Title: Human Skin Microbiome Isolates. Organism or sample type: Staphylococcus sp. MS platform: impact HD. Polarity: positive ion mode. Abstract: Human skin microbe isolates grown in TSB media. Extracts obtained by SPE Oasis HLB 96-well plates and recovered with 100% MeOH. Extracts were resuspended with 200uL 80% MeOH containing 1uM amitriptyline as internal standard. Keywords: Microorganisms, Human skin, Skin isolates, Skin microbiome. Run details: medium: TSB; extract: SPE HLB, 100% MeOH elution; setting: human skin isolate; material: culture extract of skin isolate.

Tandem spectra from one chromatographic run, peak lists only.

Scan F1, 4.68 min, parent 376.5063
**TOP, >60%** 154.060 358.186
**HIGH, 25-60%** 86.024 153.077 343.164 172.074 223.029 130.973
**MID, 5-25%** 211.059 171.088 239.122 257.135 148.986 359.194 319.125 155.063 324.181 256.147 120.049 318.224 70.026 149.991

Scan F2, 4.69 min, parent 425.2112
**TOP, >60%** 280.130
**HIGH, 25-60%** 266.112 130.973 185.049 213.047
**MID, 5-25%** 281.133 212.063 148.986 167.036 267.116 195.034 262.118 167.000 214.047 215.120
**LOW, <5%** 248.105 393.962 112.959 186.052 263.118 196.037 308.127

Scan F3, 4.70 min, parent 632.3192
**TOP, >60%** 202.028 526.288 552.307 632.320
**HIGH, 25-60%** 373.242 553.306 527.291 347.225
**MID, 5-25%** 614.309 615.310 203.031 374.245 435.241 554.311 244.110 156.017 528.305 461.239
**LOW, <5%** 453.254 348.229 183.127 189.018

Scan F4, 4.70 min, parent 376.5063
**TOP, >60%** 154.060 358.189
**HIGH, 25-60%** 86.025 130.973 171.090 153.076 172.072 223.030
**MID, 5-25%** 239.123 343.163 148.985 116.039 256.153 324.183 166.998 319.124 104.038 211.056 112.960 189.102 359.188 238.138

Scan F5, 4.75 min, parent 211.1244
**TOP, >60%** 154.048 138.100 98.026
**HIGH, 25-60%** 211.124 70.026 183.127
**MID, 5-25%** 86.061 114.061 92.985 153.039 155.053 130.972 166.097 72.005 126.050 155.130 110.029 127.059 209.135 125.040 134.998 194.099

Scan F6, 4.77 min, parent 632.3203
**TOP, >60%** 280.130 308.126
**MID, 5-25%** 281.133 309.131 183.128 211.124 229.134
**LOW, <5%** 326.199 202.025 116.039 327.199 282.137 310.135 405.188 526.290 86.060 552.313 148.986

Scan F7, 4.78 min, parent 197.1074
**TOP, >60%** 154.047
**HIGH, 25-60%** 98.026 124.082 197.108 70.027 169.109
**MID, 5-25%** 72.042 141.111 100.044 153.041 119.018 105.000 137.044 195.097 99.030 155.049
**LOW, <5%** 122.054 125.043 180.077 126.049 125.087 91.018

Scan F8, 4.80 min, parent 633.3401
**TOP, >60%** 280.130
**HIGH, 25-60%** 308.127
**MID, 5-25%** 281.133 309.129 211.124 183.127 326.195
**LOW, <5%** 229.137 213.048 116.042 282.133 185.049 233.112 314.156 244.109 405.190 631.350

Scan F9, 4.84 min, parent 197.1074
**TOP, >60%** 154.048 70.027 98.026
**HIGH, 25-60%** 197.106 169.110 124.083
**MID, 5-25%** 72.043 153.040 141.111 100.042 155.048 151.096 181.050 180.082 98.941 111.996 126.049 195.095
**LOW, <5%** 73.046

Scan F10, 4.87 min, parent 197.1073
**TOP, >60%** 154.048 98.026 124.083
**HIGH, 25-60%** 70.027 197.108
**MID, 5-25%** 169.111 153.041 141.111 72.042 125.084 100.041 180.079 92.987 82.031 155.049 152.081 195.092 110.030
**LOW, <5%** 99.030 127.057 181.055 125.043

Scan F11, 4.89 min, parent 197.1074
**TOP, >60%** 154.046
**HIGH, 25-60%** 98.026 70.027 124.083 197.108 169.110
**MID, 5-25%** 72.043 141.111 100.043 137.043 153.039 155.053 125.088 148.985 180.079 111.995 126.050 92.987
**LOW, <5%** 121.045 99.030 98.944 126.014

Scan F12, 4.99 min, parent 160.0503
**TOP, >60%** 130.036
**HIGH, 25-60%** 160.050
**MID, 5-25%** 143.046 115.024 132.053 131.039 111.996 82.946 92.984 105.037 120.024
**LOW, <5%** 83.979 129.026 144.048 142.038

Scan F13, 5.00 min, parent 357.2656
**TOP, >60%** 133.032
**HIGH, 25-60%** 242.231 87.020
**MID, 5-25%** 88.004 243.235 340.233 116.002 73.985 123.086 95.052 151.126 228.117 111.086 98.975 81.034 83.051 130.971 255.212

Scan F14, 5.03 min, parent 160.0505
**TOP, >60%** 130.036
**HIGH, 25-60%** 160.050
**MID, 5-25%** 115.023 132.052 143.045 117.026 92.986 131.039 142.037 158.035
**LOW, <5%** 102.011 83.978 111.994 130.972

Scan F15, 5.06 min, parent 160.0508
**TOP, >60%** 130.037
**HIGH, 25-60%** 160.050
**MID, 5-25%** 143.046 132.052 115.023 117.025 131.039 142.037 130.972 111.995 118.031 92.987 128.026
**LOW, <5%** 141.028

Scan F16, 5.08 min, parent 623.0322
**TOP, >60%** 540.004 623.032
**HIGH, 25-60%** 477.984 558.015 393.964
**MID, 5-25%** 475.989 455.983 413.970 415.967 331.942 351.951 541.006 289.930 457.979 395.958
**LOW, <5%** 329.945 290.913 291.927 373.957 287.934 559.015 269.921

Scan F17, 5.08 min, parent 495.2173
**TOP, >60%** 495.215 105.001
**MID, 5-25%** 211.059 439.150 478.209 106.005 373.174 440.154
**LOW, <5%** 95.015 154.991 493.279 475.204 119.054 374.180 383.092 217.098 166.995 195.060 419.168 126.992 229.137

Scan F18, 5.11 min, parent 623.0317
**TOP, >60%** 540.004 623.031
**HIGH, 25-60%** 477.986 558.015
**MID, 5-25%** 393.963 475.990 455.983 415.966 331.943 413.970 541.008 351.950 457.979 289.929 290.915
**LOW, <5%** 269.923 291.925 395.959 125.962 353.947 478.981 333.937

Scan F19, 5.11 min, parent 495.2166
**TOP, >60%** 495.216 105.001
**MID, 5-25%** 439.152 211.058 106.005
**LOW, <5%** 195.061 478.211 493.304 440.159 374.184 154.998 479.213 419.166 149.066 373.174 441.158 213.060 77.001 299.153 475.198 318.114 359.161

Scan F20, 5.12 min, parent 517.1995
**TOP, >60%** 517.198
**MID, 5-25%** 515.358
**LOW, <5%** 148.986 514.357 129.073 299.073 130.973 249.063 443.186 515.303

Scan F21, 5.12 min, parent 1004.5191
**TOP, >60%** 344.146
**MID, 5-25%** 327.119 212.084 345.146 509.170
**LOW, <5%** 743.338 608.240 644.261 213.085 473.190 362.099 481.171 645.270 510.166 247.086 346.145

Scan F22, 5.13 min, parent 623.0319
**TOP, >60%** 540.004 623.031
**HIGH, 25-60%** 477.985 558.015
**MID, 5-25%** 475.989 393.963 455.983 331.943 415.965 413.971 541.006 351.950 289.929 457.979 353.945 269.921
**LOW, <5%** 373.956 395.961 125.963 311.938 478.983 329.947

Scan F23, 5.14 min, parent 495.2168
**TOP, >60%** 493.310
**HIGH, 25-60%** 495.218 105.001
**MID, 5-25%** 211.060 439.154
**LOW, <5%** 106.006 327.274 440.154 373.175 478.214 110.038 95.017

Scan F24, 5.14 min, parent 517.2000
**TOP, >60%** 517.198
**MID, 5-25%** 515.370 130.973 233.171 133.057 148.985 121.034 245.095
**LOW, <5%** 514.361 515.302 165.065 89.024 425.192

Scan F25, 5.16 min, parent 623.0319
**TOP, >60%** 540.004 623.031
**HIGH, 25-60%** 477.985 558.014
**MID, 5-25%** 475.990 393.962 455.982 413.970 331.942 415.965 541.006 351.950 289.930 457.978 269.922 353.945
**LOW, <5%** 373.955 395.958 290.912 287.933 291.924 478.982

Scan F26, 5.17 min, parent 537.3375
**TOP, >60%** 537.338
**LOW, <5%** 215.119 235.100 535.403 166.995 130.972 229.139 215.069 535.308 211.121

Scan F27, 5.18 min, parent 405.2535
**TOP, >60%** 405.254
**MID, 5-25%** 211.122 197.109 148.985 403.276

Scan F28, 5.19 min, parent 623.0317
**TOP, >60%** 540.003 623.032
**HIGH, 25-60%** 477.986 558.015 475.989
**MID, 5-25%** 393.963 455.982 413.970 415.965 331.943 541.004 289.929 351.949 457.980 373.957 269.922 291.925
**LOW, <5%** 329.947 125.962 353.946 311.935 559.019

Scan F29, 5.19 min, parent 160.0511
**TOP, >60%** 130.036
**HIGH, 25-60%** 160.049
**MID, 5-25%** 117.026 143.046 132.051 131.042 142.037 92.986 111.997 120.026 130.972 115.025 129.028 145.038 98.943 105.035
**LOW, <5%** 116.028 121.037 146.044

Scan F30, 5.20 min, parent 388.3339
**TOP, >60%** 283.249 132.074
**HIGH, 25-60%** 284.252
**MID, 5-25%** 388.334 114.060 133.076
**LOW, <5%** 150.088 148.989 70.027 88.039 130.971 285.254

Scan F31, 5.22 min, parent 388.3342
**TOP, >60%** 283.250 132.073
**HIGH, 25-60%** 284.254
**MID, 5-25%** 388.331 114.061 150.086 133.077 130.972 88.040
**LOW, <5%** 285.257 105.001 194.999 299.060

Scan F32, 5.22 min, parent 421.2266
**TOP, >60%** 130.972 421.227
**HIGH, 25-60%** 321.130 148.985 221.037 146.953
**MID, 5-25%** 419.173 112.960 203.024 331.942 82.944 301.099 98.945 393.961 299.240 322.133 289.929 191.000 419.272 205.018 418.379

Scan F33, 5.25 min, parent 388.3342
**TOP, >60%** 283.249 132.074
**MID, 5-25%** 284.252 388.335 114.061 133.076 130.972 148.985 150.086
**LOW, <5%** 70.026 88.042 95.055

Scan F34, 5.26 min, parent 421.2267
**TOP, >60%** 130.973
**HIGH, 25-60%** 148.985 321.131 166.998
**MID, 5-25%** 421.231 146.954 112.960 98.942 393.963 362.253 221.033 419.268 413.969 415.969 183.126 110.038 211.122 141.061 230.095 331.946 248.965 82.945

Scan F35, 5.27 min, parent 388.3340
**TOP, >60%** 283.249 132.074
**MID, 5-25%** 284.252 388.334 114.060 150.084 225.027 148.984 130.976 88.040
**LOW, <5%** 133.077 70.028 207.013 223.049 176.983 299.049

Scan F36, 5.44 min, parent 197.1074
**TOP, >60%** 154.047 70.027 98.027
**HIGH, 25-60%** 124.082 197.107
**MID, 5-25%** 169.109 153.040 100.043 72.042 141.111 155.057 195.093 135.016 152.079 68.011 109.046

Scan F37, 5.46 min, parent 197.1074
**TOP, >60%** 154.048
**HIGH, 25-60%** 169.108 98.026 124.082 197.107 70.027 153.041
**MID, 5-25%** 141.112 72.043 126.013 180.082 170.114 100.043 91.019

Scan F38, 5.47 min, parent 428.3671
**TOP, >60%** 309.266
**MID, 5-25%** 310.272 215.118
**LOW, <5%** 311.274 428.367 121.070 95.052 70.026 216.119 116.037 86.063 123.086 69.033 135.089 97.066 341.297 211.128 373.216

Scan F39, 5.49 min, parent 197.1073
**TOP, >60%** 154.047
**HIGH, 25-60%** 98.026 124.083 70.027 169.109 197.107 72.042
**MID, 5-25%** 153.039 141.112 195.091 137.050 155.048 68.011 156.050 125.043 100.045

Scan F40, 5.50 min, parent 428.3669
**TOP, >60%** 309.266
**HIGH, 25-60%** 310.270
**MID, 5-25%** 215.119 428.369 311.276
**LOW, <5%** 128.075 185.141 197.105 99.010 111.083 107.052

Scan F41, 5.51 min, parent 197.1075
**TOP, >60%** 154.048
**HIGH, 25-60%** 98.026 70.026 197.107 124.082
**MID, 5-25%** 169.109 72.043 153.038 155.050 137.042 126.049 112.081
**LOW, <5%** 141.112 100.042 181.053 132.934 125.044 99.028

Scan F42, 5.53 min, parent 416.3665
**TOP, >60%** 297.266 283.249
**HIGH, 25-60%** 298.270
**MID, 5-25%** 284.254 416.365
**LOW, <5%** 299.276

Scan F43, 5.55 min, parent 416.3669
**TOP, >60%** 297.266 283.249
**HIGH, 25-60%** 298.269
**MID, 5-25%** 284.253 416.371
**LOW, <5%** 95.050 299.269

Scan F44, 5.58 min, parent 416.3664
**TOP, >60%** 283.250 297.266
**HIGH, 25-60%** 298.269
**MID, 5-25%** 284.254 416.365
**LOW, <5%** 285.256 148.986 135.053 105.038

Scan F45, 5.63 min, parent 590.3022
**TOP, >60%** 311.281
**MID, 5-25%** 312.285 263.134
**LOW, <5%** 324.033 547.281 244.070 510.349 344.174 314.162

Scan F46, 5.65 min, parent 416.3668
**TOP, >60%** 311.283 132.073
**HIGH, 25-60%** 312.286
**MID, 5-25%** 416.367 114.060 133.077 150.088
**LOW, <5%** 313.290 88.041 283.250 70.026

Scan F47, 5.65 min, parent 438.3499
**TOP, >60%** 438.350 132.074
**MID, 5-25%** 133.076
**LOW, <5%** 398.240 395.158 114.060 70.026 88.041 211.122 183.126 376.251

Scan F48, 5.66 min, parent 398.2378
**TOP, >60%** 398.237
**LOW, <5%** 123.088 396.219 285.226 102.057

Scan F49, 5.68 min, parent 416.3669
**TOP, >60%** 311.283 132.073
**HIGH, 25-60%** 312.286
**MID, 5-25%** 416.366 114.060 133.076 150.087 88.040
**LOW, <5%** 313.288 283.250 95.050 297.268

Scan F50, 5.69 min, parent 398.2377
**TOP, >60%** 398.237
**LOW, <5%** 283.249 396.161 396.231 339.233

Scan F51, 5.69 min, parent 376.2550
**TOP, >60%** 145.074
**HIGH, 25-60%** 119.055 159.092
**MID, 5-25%** 117.039 86.025 185.111 146.079 131.056 129.042 160.095 120.059 376.254
**LOW, <5%** 143.057 157.074 118.042 249.145 171.094 98.027 186.112 130.050

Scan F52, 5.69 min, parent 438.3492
**TOP, >60%** 438.350 132.073
**MID, 5-25%** 395.155 133.076 211.125 326.191 145.073 379.272 159.093 301.117

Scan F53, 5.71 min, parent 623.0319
**TOP, >60%** 540.004 623.032
**HIGH, 25-60%** 477.985 558.015
**MID, 5-25%** 393.963 475.990 455.982 413.970 415.969 331.943 541.006 351.950 289.930 269.923 457.980
**LOW, <5%** 290.914 291.928 333.940 395.957 353.944 287.934 329.947

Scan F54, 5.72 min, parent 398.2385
**TOP, >60%** 398.237
**LOW, <5%** 283.254

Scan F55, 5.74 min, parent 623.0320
**TOP, >60%** 540.004 623.031
**HIGH, 25-60%** 477.985 558.015
**MID, 5-25%** 393.963 475.989 455.983 415.966 331.944 413.968 541.007 351.950 457.978 289.930
**LOW, <5%** 290.916 291.926 269.923 395.959 373.956 287.933

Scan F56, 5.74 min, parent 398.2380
**TOP, >60%** 398.239
**LOW, <5%** 340.346 297.261 283.247 298.268

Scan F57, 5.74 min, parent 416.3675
**TOP, >60%** 311.282 132.072
**MID, 5-25%** 312.283 416.368 114.060 133.075
**LOW, <5%** 150.088 313.291 86.062 88.041 70.025 251.029 81.033

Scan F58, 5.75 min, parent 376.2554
**TOP, >60%** 145.074 119.055
**HIGH, 25-60%** 159.092
**MID, 5-25%** 117.039 86.025 131.057 146.077 120.053 160.094 376.253 133.074 130.972
**LOW, <5%** 171.094 116.035 204.155 91.020 157.076 166.062 185.110 343.163 143.056 134.078

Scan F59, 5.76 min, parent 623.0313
**TOP, >60%** 540.004 623.031
**HIGH, 25-60%** 477.984 558.015
**MID, 5-25%** 393.964 475.989 455.981 415.966 413.970 331.944 541.006 351.951 289.929 353.946
**LOW, <5%** 457.978 478.984 329.948 395.960 373.955 269.923 291.924 292.911

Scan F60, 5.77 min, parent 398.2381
**TOP, >60%** 398.238
**MID, 5-25%** 283.250
**LOW, <5%** 297.260

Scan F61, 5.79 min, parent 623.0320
**TOP, >60%** 540.004 623.031
**HIGH, 25-60%** 477.985 558.015
**MID, 5-25%** 475.989 393.964 455.982 413.969 415.967 541.006 331.944 351.950 457.979 289.930
**LOW, <5%** 373.957 269.922 395.958 291.925 274.919 290.914 353.948

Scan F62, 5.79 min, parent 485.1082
**TOP, >60%** 485.107
**MID, 5-25%** 211.125

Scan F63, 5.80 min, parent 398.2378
**TOP, >60%** 398.238
**MID, 5-25%** 311.282 297.268
